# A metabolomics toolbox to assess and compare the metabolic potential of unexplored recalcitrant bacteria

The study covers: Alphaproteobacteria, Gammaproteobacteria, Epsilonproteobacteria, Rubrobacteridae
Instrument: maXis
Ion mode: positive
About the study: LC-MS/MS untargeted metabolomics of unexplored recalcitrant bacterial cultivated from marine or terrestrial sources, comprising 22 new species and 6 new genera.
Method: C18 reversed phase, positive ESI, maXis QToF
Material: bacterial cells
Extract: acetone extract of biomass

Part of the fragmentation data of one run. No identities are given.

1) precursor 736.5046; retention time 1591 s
309.2795,3.8|701.4843,2.3|701.9853,1.8|736.5034,100.0

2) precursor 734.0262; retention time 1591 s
265.9646,28.1|309.2791,100.0|310.2835,36.2|701.4863,32.0

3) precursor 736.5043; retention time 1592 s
309.2799,4.1|310.2852,1.0|736.5049,100.0

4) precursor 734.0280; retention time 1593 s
309.2802,100.0|310.2850,20.3

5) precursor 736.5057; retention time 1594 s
90.9769,0.6|226.9522,0.8|309.2801,4.1|310.2835,1.0|736.5042,100.0

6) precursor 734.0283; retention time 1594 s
226.9523,10.4|309.2803,100.0|310.2844,23.4|734.0230,8.2

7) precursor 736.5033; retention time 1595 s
309.2802,4.7|310.2840,1.6|736.5045,100.0

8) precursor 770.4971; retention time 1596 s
90.9774,15.7|226.9529,22.7|362.9276,15.4|430.9159,10.1|736.5048,100.0|737.0054,81.9|737.5073,44.5|738.0094,14.8

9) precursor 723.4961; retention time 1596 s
226.9520,3.6|304.9771,3.9|723.4970,100.0

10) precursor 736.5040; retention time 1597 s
309.2806,5.6|310.2843,1.4|736.5042,100.0

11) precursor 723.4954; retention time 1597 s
129.9885,4.3|226.9530,4.0|265.9635,3.2|304.9742,3.2|723.4963,100.0

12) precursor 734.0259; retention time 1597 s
69.0703,6.1|309.2807,100.0|310.2844,19.9|734.0270,10.9
